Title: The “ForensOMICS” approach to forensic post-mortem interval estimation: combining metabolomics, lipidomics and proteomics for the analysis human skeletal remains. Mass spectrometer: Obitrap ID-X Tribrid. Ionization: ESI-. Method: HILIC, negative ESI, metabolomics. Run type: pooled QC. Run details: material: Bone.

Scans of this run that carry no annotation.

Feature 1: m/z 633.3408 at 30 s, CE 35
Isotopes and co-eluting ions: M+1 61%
79.984 0.892
112.985 0.913
266.228 0.909
383.774 0.875
397.297 0.899
430.104 1.000
437.535 0.981
485.171 0.902
492.259 0.874
560.527 0.945

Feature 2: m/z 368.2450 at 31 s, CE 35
143.970 0.201
164.016 0.199
174.217 0.188
193.041 0.232
199.045 0.347
224.076 0.501
296.097 0.467
311.019 0.209
324.092 1.000

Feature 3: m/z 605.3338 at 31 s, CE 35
89.889 0.234
100.933 0.885
112.985 0.342
115.920 0.594
125.903 0.248
136.887 0.236
152.169 0.295
158.975 1.000
296.003 0.285
309.143 0.340
470.124 0.253

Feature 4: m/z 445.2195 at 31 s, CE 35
68.995 0.330
104.953 0.115
112.985 1.000
128.130 0.047
153.987 0.037
189.857 0.042
261.293 0.038
264.061 0.043
323.332 0.047
334.952 0.048
354.991 0.045

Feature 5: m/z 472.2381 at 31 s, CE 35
83.101 0.836
84.050 0.802
157.109 0.798
280.695 0.869
302.282 0.904
361.041 0.896
447.752 1.000

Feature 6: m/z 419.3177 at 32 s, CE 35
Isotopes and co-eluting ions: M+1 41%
71.100 0.333
89.024 1.000
148.956 0.609
221.981 0.385
232.076 0.402
233.866 0.353
357.282 0.843

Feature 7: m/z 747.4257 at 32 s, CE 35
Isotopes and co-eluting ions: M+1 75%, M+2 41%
122.002 0.776
137.138 0.540
166.151 0.778
167.202 0.680
412.666 0.840
723.184 1.000

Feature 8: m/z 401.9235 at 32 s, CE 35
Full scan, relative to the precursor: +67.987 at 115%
109.997 0.296
116.002 0.269
129.975 1.000
272.251 0.261

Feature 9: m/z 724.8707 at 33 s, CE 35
88.101 0.483
101.935 0.454
112.986 0.995
133.950 0.448
141.080 0.464
211.839 0.542
248.900 1.000
258.237 0.601
262.135 0.616
274.046 0.519
373.338 0.477
402.065 0.565
454.887 0.664
472.873 0.501

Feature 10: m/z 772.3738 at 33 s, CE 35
100.933 0.122
108.046 0.128
115.920 0.236
116.055 0.124
118.069 0.146
121.973 0.123
153.933 0.191
158.975 0.229
220.863 0.166
260.770 0.170
313.244 0.197
358.079 0.193
462.284 0.579
464.365 0.215
464.477 0.209
585.605 0.222
586.583 0.214
594.381 1.000
622.768 0.204
726.481 0.220

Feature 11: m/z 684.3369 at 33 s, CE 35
112.985 0.555
151.856 0.274
249.793 0.273
286.310 0.281
408.093 0.289
506.320 1.000
620.578 0.280
638.416 0.572

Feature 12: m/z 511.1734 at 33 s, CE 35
102.956 1.000
110.867 0.266
112.985 0.389
121.844 0.234
180.937 0.234
238.930 0.420
253.956 0.211
315.061 0.368
328.869 0.242
333.071 0.819
447.670 0.226
465.169 0.849

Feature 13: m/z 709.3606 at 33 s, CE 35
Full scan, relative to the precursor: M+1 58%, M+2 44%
103.935 0.595
112.986 1.000
191.004 0.646
262.998 0.620
289.695 0.615
334.813 0.612
345.323 0.618
578.184 0.712

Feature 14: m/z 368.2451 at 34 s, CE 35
73.024 0.270
92.879 0.227
103.099 0.267
109.022 0.235
116.149 0.288
199.045 0.295
219.958 0.231
224.076 1.000
245.100 0.267
251.998 0.350
257.188 0.246
268.066 0.378
296.096 0.574
324.091 0.948

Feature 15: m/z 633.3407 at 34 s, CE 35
121.953 1.000
164.141 0.868
401.262 0.957
513.279 0.981
555.592 0.973
558.461 0.905

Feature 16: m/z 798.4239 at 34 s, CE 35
93.966 0.418
101.947 0.448
109.048 0.568
112.985 0.837
143.967 0.593
253.239 0.825
262.958 0.870
774.698 1.000

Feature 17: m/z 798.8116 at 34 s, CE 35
90.085 0.279
102.932 0.434
112.985 1.000
254.916 0.616
322.903 0.581
342.381 0.575
527.194 0.750
583.738 0.573

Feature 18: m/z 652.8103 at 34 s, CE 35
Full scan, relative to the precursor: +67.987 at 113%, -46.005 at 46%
90.120 0.839
244.887 0.917
267.320 1.000
330.023 0.808
532.734 0.825

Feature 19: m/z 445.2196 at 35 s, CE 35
68.995 0.381
79.100 0.047
81.942 0.049
104.953 0.071
112.985 1.000
182.777 0.052
190.166 0.043
240.929 0.054
274.135 0.050
426.407 0.041

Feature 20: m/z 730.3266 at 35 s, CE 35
100.934 0.419
115.921 0.329
158.975 0.371
171.085 0.214
182.198 0.213
185.994 0.255
229.241 0.212
229.742 0.238
342.681 0.260
343.404 0.241
383.419 0.253
415.486 0.257
462.288 0.945
474.764 0.270
552.338 1.000
594.384 0.710
684.436 0.960
727.878 0.265

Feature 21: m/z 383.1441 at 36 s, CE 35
95.057 0.727
103.977 0.671
115.138 0.774
134.108 0.680
168.007 0.691
178.897 0.859
246.883 1.000

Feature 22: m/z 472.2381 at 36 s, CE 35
77.972 0.843
97.048 1.000
103.009 0.944
164.805 0.989
233.885 0.958
365.171 0.944
434.190 0.875

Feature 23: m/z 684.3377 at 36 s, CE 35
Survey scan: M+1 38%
103.115 0.318
112.985 0.723
114.895 0.374
269.211 0.359
300.376 0.325
353.363 0.348
435.529 0.333
506.319 1.000
537.384 0.354
601.250 0.407
638.417 0.351
661.565 0.369

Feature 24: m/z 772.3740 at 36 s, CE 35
89.124 0.101
100.933 0.251
115.920 0.168
158.975 0.264
339.381 0.200
462.285 0.402
503.576 0.255
594.381 1.000
686.270 0.225
726.478 0.453

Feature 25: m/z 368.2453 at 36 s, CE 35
63.958 0.171
78.095 0.166
114.893 0.202
156.999 0.198
169.083 0.205
178.094 0.218
183.049 0.255
216.940 0.162
224.076 0.504
268.066 0.218
296.096 0.489
324.092 1.000

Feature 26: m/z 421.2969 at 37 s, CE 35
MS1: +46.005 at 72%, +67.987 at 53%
89.024 1.000
262.329 0.469
315.972 0.508
357.281 0.808
369.262 0.500

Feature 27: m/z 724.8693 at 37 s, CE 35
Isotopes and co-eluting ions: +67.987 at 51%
108.894 0.464
112.985 1.000
121.953 0.442
228.837 0.492
231.827 0.462
316.887 0.563
316.947 0.558
332.184 0.513
346.819 0.485
372.928 0.505
436.213 0.566
564.656 0.521

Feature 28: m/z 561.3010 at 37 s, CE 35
84.078 0.385
102.923 0.315
112.985 1.000
121.968 0.399
135.036 0.320
251.873 0.349
330.743 0.394
344.061 0.402
443.126 0.380
472.393 0.365

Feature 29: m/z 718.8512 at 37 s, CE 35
103.102 0.549
174.956 1.000
296.692 0.527
401.832 0.606
506.761 0.584
536.799 0.515

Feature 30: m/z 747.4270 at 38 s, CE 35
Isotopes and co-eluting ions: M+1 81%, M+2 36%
109.004 0.641
120.139 0.650
121.957 0.753
151.901 1.000
171.915 0.772
200.076 1.000
267.883 0.948
309.840 0.941
312.201 0.945

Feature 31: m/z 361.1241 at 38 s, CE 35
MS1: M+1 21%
61.468 0.053
61.988 1.000
69.388 0.066
89.631 0.064
127.797 0.053
136.298 0.054
137.432 0.054
173.398 0.106
173.407 0.467
197.603 0.055
228.914 0.055
313.336 0.052

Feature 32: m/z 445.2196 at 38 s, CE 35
66.894 0.048
68.995 0.302
80.884 0.047
104.953 0.060
112.985 1.000
125.877 0.046
128.931 0.065
242.849 0.048
293.929 0.057
302.370 0.050
324.650 0.055

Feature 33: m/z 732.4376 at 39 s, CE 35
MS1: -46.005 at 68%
92.867 0.431
120.969 0.581
121.967 0.750
134.850 0.625
134.877 0.578
242.297 0.737
304.824 0.755
424.173 0.935
495.382 0.966
625.598 1.000

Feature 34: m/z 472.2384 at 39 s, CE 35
74.937 0.799
90.907 1.000
126.143 0.852
399.770 0.964
405.373 0.968

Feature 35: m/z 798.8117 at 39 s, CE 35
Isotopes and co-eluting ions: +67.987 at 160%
89.954 0.388
98.957 0.435
100.008 0.514
112.985 1.000
122.096 0.537
396.823 0.896
526.866 0.874
594.852 0.979

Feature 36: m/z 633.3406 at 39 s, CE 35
84.072 0.843
87.992 0.826
139.883 0.846
200.899 0.735
269.031 0.777
271.848 0.892
275.156 0.948
630.513 1.000

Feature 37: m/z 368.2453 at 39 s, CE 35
73.887 0.237
132.887 0.284
175.200 0.256
199.044 0.511
224.076 0.612
268.066 0.376
296.096 0.630
324.092 1.000

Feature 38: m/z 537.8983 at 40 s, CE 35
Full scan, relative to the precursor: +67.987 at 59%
112.985 0.844
118.900 0.634
121.991 0.773
129.975 1.000
174.120 0.716
196.967 0.668
402.165 0.733

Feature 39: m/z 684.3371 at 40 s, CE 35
80.095 0.252
112.985 0.839
299.934 0.261
506.320 1.000
638.414 0.550

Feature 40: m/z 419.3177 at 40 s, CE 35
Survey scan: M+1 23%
89.024 1.000
121.842 0.514
135.962 0.437
142.893 0.409
148.956 0.744
232.750 0.504
239.085 0.386
278.145 0.459
284.930 0.490
357.281 0.847

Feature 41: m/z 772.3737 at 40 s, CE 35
92.000 0.103
100.933 0.215
105.852 0.141
131.976 0.165
158.975 0.546
244.174 0.214
344.910 0.228
386.468 0.243
395.164 0.247
457.259 0.226
462.285 0.564
594.381 1.000
715.709 0.240
726.478 0.688

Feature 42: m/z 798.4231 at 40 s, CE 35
89.108 0.427
89.122 0.373
112.985 0.837
114.903 0.599
280.301 0.990
346.890 1.000
431.064 0.940
472.382 0.861
486.216 0.868
518.849 0.978
620.907 0.947
728.548 0.934

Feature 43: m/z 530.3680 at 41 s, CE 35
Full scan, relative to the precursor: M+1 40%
86.895 0.931
111.151 0.912
145.150 0.902
193.088 0.973
337.047 1.000
351.910 0.927

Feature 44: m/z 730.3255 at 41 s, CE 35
100.933 0.200
122.040 0.173
230.088 0.201
306.767 0.146
321.237 0.155
406.337 0.150
411.062 0.187
462.288 0.744
552.338 0.951
594.387 0.446
684.436 1.000

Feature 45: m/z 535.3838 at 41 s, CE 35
75.040 0.484
86.960 0.404
89.024 1.000
114.150 0.427
122.029 0.601
208.094 0.472
216.007 0.456
301.284 0.482
342.297 0.493

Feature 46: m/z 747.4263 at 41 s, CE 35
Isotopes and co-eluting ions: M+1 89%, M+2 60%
84.952 0.343
92.942 0.427
116.041 0.597
121.973 0.642
135.826 0.707
188.856 0.826
298.930 1.000
403.294 0.823
475.913 0.825
580.265 0.970

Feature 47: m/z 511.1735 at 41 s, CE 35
102.853 0.186
102.956 1.000
112.985 0.304
121.958 0.245
122.075 0.191
181.163 0.194
187.008 0.240
220.041 0.232
238.930 0.434
260.882 0.247
306.918 0.378
315.059 0.230
333.072 0.859
338.764 0.214
427.147 0.226
465.168 0.729

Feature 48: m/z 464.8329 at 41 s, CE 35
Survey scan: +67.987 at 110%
112.985 0.317
121.944 0.340
121.955 0.406
260.872 1.000
288.830 0.307
328.862 0.507
396.847 0.341

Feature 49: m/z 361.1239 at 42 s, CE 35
61.988 1.000
73.908 0.059
119.129 0.054
174.213 0.067
195.167 0.059
298.740 0.062
304.276 0.065

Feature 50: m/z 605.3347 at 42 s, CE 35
90.108 0.356
100.933 0.996
112.985 0.724
115.920 0.553
147.187 0.394
158.974 1.000
209.923 0.402
464.382 0.437

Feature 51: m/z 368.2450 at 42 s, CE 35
69.913 0.222
122.035 0.262
199.045 0.350
224.076 0.698
230.825 0.240
268.064 0.308
292.835 0.248
296.097 0.654
324.091 1.000
352.923 0.268
